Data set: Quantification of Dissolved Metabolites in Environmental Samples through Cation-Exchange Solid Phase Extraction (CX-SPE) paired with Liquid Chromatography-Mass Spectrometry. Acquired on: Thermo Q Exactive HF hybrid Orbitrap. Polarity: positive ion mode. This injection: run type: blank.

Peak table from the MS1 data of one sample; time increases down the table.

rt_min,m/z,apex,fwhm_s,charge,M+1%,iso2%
8.93,401.248,2.0e4,9,-,-,-
8.93,316.188,1.9e4,15,-,-,-
8.93,714.212,1.9e4,8,-,-,-
8.93,215.088,1.7e4,16,-,-,-
8.93,154.086,1.6e4,10,-,-,-
8.94,211.295,3.3e4,42,-,-,-
8.94,398.126,2.0e4,47,-,-,-
8.94,108.081,1.7e4,12,-,-,-
8.94,156.102,1.7e4,7,-,-,-
8.94,252.025,1.7e4,13,-,-,-
8.94,319.055,1.6e4,17,-,-,-
8.96,105.045,1.1e5,9,-,-,-
8.96,143.154,2.5e4,47,-,-,-
8.96,224.100,2.4e4,55,-,-,-
8.98,133.064,3.1e4,28,-,-,-
8.98,114.055,1.4e4,10,-,-,-
8.99,475.143,4.2e4,35,-,-,-
8.99,289.176,2.0e4,28,-,-,-
8.99,503.625,1.9e4,17,-,-,-
8.99,176.140,1.8e4,26,-,-,-
8.99,94.053,1.6e4,6,-,-,-
9.01,369.599,2.0e4,17,-,-,-
9.01,153.102,1.7e4,8,-,-,-
9.02,82.946,3.5e4,19,-,-,-
9.02,448.194,2.2e4,37,-,-,-
9.02,121.076,2.1e4,35,-,-,-
9.02,150.113,2.0e4,15,-,-,-
9.02,159.031,1.7e4,18,-,-,-
9.04,294.033,6.8e4,125,-,-,-
9.04,155.087,6.1e4,13,-,-,-
9.04,563.080,2.7e4,15,-,-,-
9.05,351.991,3.7e4,17,-,-,-
9.05,561.082,3.5e4,21,-,-,-
9.05,397.580,2.6e4,17,-,-,-
9.05,180.102,2.2e4,106,-,-,-
9.05,398.578,2.0e4,20,-,-,-
9.05,532.103,1.9e4,7,-,-,-
9.05,426.559,1.7e4,6,-,-,-
9.07,227.197,2.1e4,45,-,-,-
9.07,77.039,1.6e4,8,-,-,-
9.08,106.053,5.9e4,11,-,-,-
9.08,349.994,4.6e4,13,-,-,-
9.08,368.601,4.0e4,55,-,-,-
9.08,466.991,3.0e4,82,-,-,-
9.08,220.133,2.2e4,33,-,-,-
9.08,128.071,1.9e4,31,-,-,-
9.08,308.010,1.7e4,6,-,-,-
9.08,312.041,1.5e4,7,-,-,-
9.10,161.096,1.7e4,9,-,-,-
9.12,505.120,5.7e4,91,-,-,-
9.12,76.076,2.1e4,29,-,-,-
9.12,152.071,1.7e4,21,-,-,-
9.12,166.053,1.7e4,14,-,-,-
9.12,136.994,1.5e4,9,-,-,-
9.13,136.022,4.8e4,9,-,-,-
9.13,590.064,2.0e4,19,-,-,-
9.13,244.118,1.7e4,24,-,-,-
9.13,714.212,1.7e4,11,-,-,-
9.13,250.178,1.6e4,8,-,-,-
9.13,233.112,1.6e4,9,-,-,-
9.15,104.107,1.6e4,5,-,-,-
9.15,111.081,1.6e4,6,-,-,-
9.15,61.042,1.5e4,12,-,-,-
9.16,340.619,3.0e4,31,-,-,-
9.16,430.022,1.9e4,16,-,-,-
9.18,105.074,6.0e4,164,-,-,-
9.18,233.915,2.4e4,19,-,-,-
9.18,141.102,1.8e4,13,-,-,-
9.18,266.173,1.7e4,31,-,-,-
9.18,68.462,1.6e4,26,-,-,-
9.18,215.088,1.6e4,5,-,-,-
9.18,170.097,1.4e4,10,-,-,-
9.18,229.072,1.4e4,8,-,-,-
9.19,224.128,5.2e4,13,-,-,-
9.19,131.126,2.7e4,61,-,-,-
9.19,100.051,2.3e4,30,-,-,-
9.19,379.172,2.3e4,20,-,-,-
9.19,275.104,2.0e4,10,-,-,-
9.19,164.136,1.7e4,14,-,-,-
9.19,176.140,1.4e4,9,-,-,-
9.21,657.255,2.2e4,7,-,-,-
9.21,252.025,2.0e4,16,-,-,-
9.21,140.107,1.6e4,6,-,-,-
9.21,384.979,1.6e4,8,-,-,-
9.22,106.053,5.5e4,27,-,-,-
9.22,379.592,2.5e4,16,-,-,-
9.22,138.055,1.8e4,11,-,-,-
9.22,134.081,1.8e4,15,-,-,-
9.22,132.056,1.6e4,8,-,-,-
9.22,139.097,1.6e4,8,-,-,-
9.22,211.867,1.4e4,13,-,-,-
9.24,105.045,1.0e5,23,-,-,-
9.24,352.047,3.0e4,20,-,-,-
9.24,166.086,2.4e4,20,-,-,-
9.24,148.112,2.2e4,23,-,-,-
9.24,243.150,2.1e4,29,-,-,-
9.24,108.081,1.9e4,6,-,-,-
9.24,397.398,1.8e4,13,-,-,-
9.24,410.375,1.7e4,8,-,-,-
9.24,122.060,1.6e4,6,-,-,-
9.26,212.033,1.3e5,358,-,-,-
9.26,429.199,2.9e4,6,-,-,-
9.26,92.071,2.2e4,38,-,-,-
9.26,198.185,1.6e4,17,-,-,-
9.26,202.180,1.4e4,8,-,-,-
9.26,77.039,1.4e4,8,-,-,-
9.27,119.090,2.7e4,245,-,-,-
9.27,152.071,2.0e4,8,-,-,-
9.27,227.175,1.9e4,26,-,-,-
9.27,406.057,1.5e4,6,-,-,-
9.29,178.058,3.0e4,209,-,-,-
9.29,229.199,2.0e4,17,-,-,-
9.29,401.248,1.9e4,14,-,-,-
9.29,158.118,1.8e4,36,-,-,-
9.30,467.147,6.0e4,106,-,-,-
9.30,340.123,5.3e4,26,-,-,-
9.30,136.022,4.7e4,8,-,-,-
9.30,278.903,3.3e4,36,-,-,-
9.30,314.018,2.9e4,72,-,-,-
9.30,218.936,2.1e4,38,-,-,-
9.30,164.107,1.9e4,9,-,-,-
9.30,627.116,1.8e4,7,-,-,-
9.30,397.580,1.8e4,5,-,-,-
9.30,475.645,1.7e4,4,-,-,-
9.30,256.264,1.6e4,5,-,-,-
9.32,187.144,2.7e4,60,-,-,-
9.32,103.956,1.9e4,9,-,-,-
9.32,358.162,1.7e4,23,-,-,-
9.32,421.173,1.4e4,12,-,-,-
9.33,456.156,2.9e4,19,-,-,-
9.38,244.119,1.4e5,6,-,-,-
9.38,215.104,1.4e5,4,-,-,-
9.38,217.109,1.4e5,7,-,-,-
9.38,120.056,1.4e5,6,-,-,-
9.38,420.121,1.3e5,4,-,-,-
9.38,132.102,1.2e5,7,-,-,-
9.38,72.045,1.2e5,4,-,-,-
9.38,84.045,1.1e5,5,-,-,-
9.38,96.081,1.1e5,4,-,-,-
9.38,157.134,1.1e5,5,-,-,-
9.38,114.055,1.0e5,6,-,-,-
9.38,161.092,1.0e5,6,-,-,-
9.38,130.061,1.0e5,4,-,-,-
9.38,93.045,1.0e5,5,-,-,-
9.38,174.087,9.3e4,4,-,-,-
9.40,135.044,2.7e4,90,-,-,-
9.40,91.042,2.3e4,47,-,-,-
9.40,350.612,2.0e4,15,-,-,-
9.40,316.188,2.0e4,43,-,-,-
9.40,289.176,2.0e4,14,-,-,-
9.41,113.046,2.8e4,19,-,-,-
9.41,317.171,2.6e4,46,-,-,-
9.41,153.066,1.9e4,9,-,-,-
9.43,251.055,6.6e4,187,-,-,-
9.43,521.217,3.1e4,130,-,-,-
9.43,212.900,2.1e4,24,-,-,-
9.44,492.324,3.0e4,10,-,-,-
9.44,385.197,3.0e4,5,-,-,-
9.44,288.290,2.8e4,45,-,-,-
9.44,462.143,2.7e4,14,-,-,-
9.44,550.709,2.5e4,19,-,-,-
9.44,613.245,2.5e4,14,-,-,-
9.44,579.277,2.4e4,10,-,-,-
9.44,123.081,1.9e4,45,-,-,-
9.44,302.305,1.9e4,54,-,-,-
9.44,133.063,1.8e4,4,-,-,-
9.44,318.301,1.6e4,14,-,-,-
9.46,252.049,7.1e4,140,-,-,-
9.46,214.127,3.7e4,21,-,-,-
9.46,532.721,3.6e4,28,-,-,-
9.46,474.647,2.8e4,12,-,-,-
9.46,615.261,2.5e4,25,-,-,-
9.46,143.154,2.3e4,16,-,-,-
9.46,209.154,2.2e4,84,-,-,-
9.46,315.301,2.1e4,21,-,-,-
9.46,249.124,2.0e4,7,-,-,-
9.46,379.592,1.7e4,14,-,-,-
9.46,96.058,1.5e4,13,-,-,-
9.47,168.946,2.0e4,15,-,-,-
9.47,186.222,1.9e4,40,-,-,-
9.47,227.139,1.8e4,14,-,-,-
9.47,136.076,1.7e4,12,-,-,-
9.47,70.041,1.5e4,6,-,-,-
9.47,164.136,1.4e4,6,-,-,-
9.49,170.118,2.2e4,11,-,-,-
9.51,416.216,3.2e4,11,-,-,-
9.51,136.971,2.6e4,7,-,-,-
9.51,133.063,2.4e4,23,-,-,-
9.51,722.510,2.1e4,87,-,-,-
9.51,219.047,1.9e4,20,-,-,-
9.51,336.180,1.9e4,9,-,-,-
9.51,193.002,1.9e4,6,-,-,-
9.51,227.175,1.8e4,14,-,-,-
9.51,313.996,1.7e4,14,-,-,-
9.51,85.051,1.6e4,7,-,-,-
9.51,226.211,1.6e4,13,-,-,-
9.51,154.086,1.4e4,9,-,-,-
9.52,230.248,2.6e4,112,-,-,-
9.52,152.071,2.0e4,21,-,-,-
9.52,122.060,1.9e4,28,-,-,-
9.54,105.045,8.5e4,7,-,-,-
9.54,335.158,2.1e4,22,-,-,-
9.54,353.207,1.9e4,21,-,-,-
9.54,77.039,1.6e4,10,-,-,-
9.54,371.229,1.4e4,8,-,-,-
9.55,136.022,5.7e4,19,-,-,-
9.55,261.121,2.5e4,13,-,-,-
9.55,217.089,2.2e4,20,-,-,-
9.55,153.074,1.6e4,14,-,-,-
9.55,181.097,1.6e4,10,-,-,-
9.55,158.097,1.5e4,9,-,-,-
9.57,117.103,1.4e5,5,-,-,-
9.57,163.098,1.3e5,4,-,-,-
9.57,131.082,1.3e5,4,-,-,-
9.57,145.097,1.2e5,4,-,-,-
9.57,114.067,1.2e5,4,-,-,-
9.57,149.082,1.2e5,4,-,-,-
9.57,140.118,1.1e5,4,-,-,-
9.57,178.108,1.0e5,8,-,-,-
9.57,167.093,9.8e4,4,-,-,-
9.57,139.087,9.8e4,4,-,-,-
9.57,148.087,9.4e4,4,-,-,-
9.57,170.093,8.8e4,6,-,-,-
9.57,141.102,8.7e4,5,-,-,-
9.57,152.082,8.3e4,4,-,-,-
9.57,146.093,7.9e4,5,-,-,-
9.57,100.051,7.6e4,5,-,-,-
9.57,175.098,7.1e4,5,-,-,-
9.57,141.066,6.4e4,4,-,-,-
9.57,207.124,6.0e4,10,-,-,-
9.57,216.125,3.6e4,9,-,-,-
9.57,127.062,3.6e4,46,-,-,-
9.57,215.103,2.4e4,7,-,-,-
9.57,277.199,2.3e4,114,-,-,-
9.57,195.113,2.2e4,21,-,-,-
9.58,193.134,3.5e4,67,-,-,-
9.58,275.104,2.6e4,21,-,-,-
9.58,148.112,1.9e4,13,-,-,-
9.58,250.178,1.9e4,13,-,-,-
9.58,134.118,1.7e4,30,-,-,-
9.58,229.072,1.7e4,10,-,-,-
9.58,108.081,1.6e4,11,-,-,-
9.58,289.176,1.4e4,8,-,-,-
9.60,486.020,1.9e4,11,-,-,-
9.60,401.248,1.4e4,7,-,-,-
9.62,145.986,3.0e4,242,-,-,-
9.62,371.092,2.5e4,96,-,-,-
9.62,563.079,1.6e4,9,-,-,-
9.63,469.705,2.3e4,14,-,-,-
9.63,525.106,1.9e4,11,-,-,-
9.65,106.087,1.1e5,285,-,-,-
9.65,226.108,1.5e4,9,-,-,-
9.66,678.996,3.0e4,116,-,-,-
9.68,99.067,1.4e5,4,-,-,-
9.68,139.098,1.3e5,6,-,-,-
9.68,114.067,1.2e5,5,-,-,-
9.68,117.103,1.2e5,5,-,-,-
9.68,145.097,1.2e5,5,-,-,-
9.68,140.118,1.1e5,5,-,-,-
9.68,156.113,1.1e5,5,-,-,-
9.68,163.098,1.0e5,6,-,-,-
9.68,123.067,1.0e5,15,-,-,-
9.68,167.093,9.4e4,5,-,-,-
9.68,149.082,9.2e4,6,-,-,-
9.68,100.051,8.4e4,7,-,-,-
9.68,164.093,8.0e4,4,-,-,-
9.68,141.102,7.7e4,7,-,-,-
9.68,143.082,7.5e4,6,-,-,-
9.68,143.118,7.3e4,4,-,-,-
9.68,152.082,7.2e4,6,-,-,-
9.68,89.035,6.9e4,4,-,-,-
9.68,138.066,6.7e4,5,-,-,-
9.68,144.077,6.6e4,6,-,-,-
9.68,153.077,6.3e4,6,-,-,-
9.68,381.110,6.0e4,9,-,-,-
9.68,175.098,5.8e4,5,-,-,-
9.68,170.129,5.8e4,13,-,-,-
9.68,134.071,5.4e4,5,-,-,-
9.68,160.108,4.9e4,18,-,-,-
9.68,168.077,4.8e4,8,-,-,-
9.68,115.051,4.4e4,13,-,-,-
9.68,137.071,3.5e4,14,-,-,-
9.68,159.113,3.1e4,15,-,-,-
9.68,233.113,2.2e4,10,-,-,-
9.68,194.129,2.2e4,5,-,-,-
9.68,112.040,2.0e4,9,-,-,-
9.69,89.072,1.2e5,4,-,-,-
9.69,117.066,1.1e5,6,-,-,-
9.69,158.093,6.0e4,5,-,-,-
9.69,106.053,4.7e4,11,-,-,-
9.69,296.053,1.6e4,8,-,-,-
9.71,68.050,2.4e4,6,-,-,-
9.71,233.915,1.6e4,14,-,-,-
9.71,284.161,1.4e4,17,-,-,-
9.72,105.045,9.1e4,9,-,-,-
9.72,448.165,2.3e4,25,-,-,-
9.72,215.088,1.6e4,9,-,-,-
9.72,156.102,1.6e4,19,-,-,-
9.74,256.059,6.2e4,136,-,-,-
9.74,97.065,1.8e4,25,-,-,-
9.74,164.107,1.6e4,20,-,-,-
9.74,170.097,1.4e4,15,-,-,-
9.76,251.223,2.0e4,21,-,-,-
9.76,379.592,1.9e4,9,-,-,-
9.76,185.165,1.8e4,11,-,-,-
9.77,329.280,2.8e4,93,-,-,-
9.77,142.123,2.0e4,85,-,-,-
9.77,212.900,1.9e4,15,-,-,-
9.79,154.134,4.8e4,7,-,-,-
9.79,207.124,4.7e4,13,-,-,-
9.79,352.047,3.2e4,101,-,-,-
9.79,215.103,2.7e4,16,-,-,-
9.79,133.063,2.7e4,12,-,-,-
9.79,137.071,2.6e4,57,-,-,-
9.79,540.231,2.4e4,26,-,-,-
9.79,128.071,1.8e4,31,-,-,-
9.79,210.113,1.8e4,10,-,-,-
9.79,398.126,1.6e4,10,-,-,-
9.79,412.993,1.5e4,7,-,-,-
9.80,89.072,1.4e5,6,-,-,-
9.80,127.087,1.3e5,6,-,-,-
9.80,122.072,1.3e5,7,-,-,-
9.80,154.098,1.2e5,5,-,-,-
9.80,116.082,1.2e5,5,-,-,-
9.80,117.066,1.1e5,5,-,-,-
9.80,136.087,1.1e5,6,-,-,-
9.80,131.082,1.0e5,7,-,-,-
9.80,138.103,1.0e5,12,-,-,-
9.80,142.098,9.6e4,5,-,-,-
9.80,100.087,9.4e4,5,-,-,-
9.80,151.098,9.4e4,7,-,-,-
9.80,150.103,8.8e4,7,-,-,-
9.80,144.113,8.7e4,4,-,-,-
9.80,168.113,8.6e4,6,-,-,-
9.80,114.067,8.1e4,5,-,-,-
9.80,140.118,6.8e4,7,-,-,-
9.80,117.103,6.4e4,6,-,-,-
9.80,152.118,6.3e4,4,-,-,-
9.80,170.093,5.7e4,5,-,-,-
9.80,100.051,5.4e4,12,-,-,-
9.80,146.093,4.8e4,14,-,-,-
9.80,167.093,4.8e4,6,-,-,-
9.80,127.098,3.9e4,6,-,-,-
9.80,127.050,3.7e4,19,-,-,-
9.80,142.061,3.5e4,22,-,-,-
9.80,164.118,2.9e4,5,-,-,-
9.80,132.077,2.6e4,10,-,-,-
9.80,234.135,2.0e4,6,-,-,-
9.80,128.057,1.4e4,7,-,-,-
9.82,466.991,2.7e4,82,-,-,-
9.82,164.082,2.3e4,13,-,-,-
9.82,561.082,2.1e4,26,-,-,-
9.82,369.102,2.0e4,18,-,-,-
9.82,148.112,1.8e4,14,-,-,-
9.83,236.081,5.8e4,179,-,-,-
9.83,86.072,2.1e4,10,-,-,-
9.83,101.035,2.0e4,7,-,-,-
9.83,156.991,1.9e4,12,-,-,-
9.83,109.102,1.8e4,8,-,-,-
9.85,136.971,2.2e4,20,-,-,-
9.85,234.918,2.0e4,9,-,-,-
9.87,194.128,1.4e4,12,-,-,-
9.88,140.986,2.1e4,11,-,-,-
9.88,113.046,2.1e4,39,-,-,-
9.90,213.094,1.1e5,11,-,-,-
9.90,136.076,1.8e4,163,-,-,-
9.91,89.035,1.2e5,12,-,-,-
9.91,182.092,2.1e4,15,-,-,-
9.91,191.093,1.7e4,10,-,-,-
9.91,112.040,1.4e4,8,-,-,-
9.93,105.045,8.8e4,6,-,-,-
9.93,104.107,1.7e4,29,-,-,-
9.93,289.176,1.5e4,8,-,-,-
9.94,106.053,4.7e4,11,-,-,-
9.94,187.144,4.1e4,17,-,-,-
9.94,232.062,2.7e4,106,-,-,-
9.94,429.198,2.3e4,17,-,-,-
9.94,227.198,1.8e4,16,-,-,-
9.94,395.125,1.7e4,10,-,-,-
9.96,292.015,2.6e4,136,-,-,-
9.96,397.398,1.5e4,16,-,-,-
9.98,275.992,4.4e4,9,-,-,-
9.98,452.322,1.4e4,8,-,-,-
9.99,487.079,2.7e4,11,-,-,-
9.99,162.113,2.6e4,30,-,-,-
9.99,237.076,2.4e4,80,-,-,-
9.99,229.199,2.0e4,10,-,-,-
9.99,313.996,2.0e4,189,-,-,-
9.99,185.165,1.6e4,11,-,-,-
10.01,120.066,7.4e4,39,-,-,-
10.01,515.989,2.2e4,12,-,-,-
10.01,448.165,2.0e4,5,-,-,-
10.01,281.150,1.4e4,12,-,-,-
10.01,154.086,1.4e4,8,-,-,-
10.02,129.041,3.2e4,14,-,-,-
10.02,369.101,1.9e4,5,-,-,-
10.02,96.058,1.4e4,12,-,-,-
10.02,318.301,1.4e4,11,-,-,-
10.04,158.081,2.6e4,125,-,-,-
10.04,138.055,1.4e4,18,-,-,-
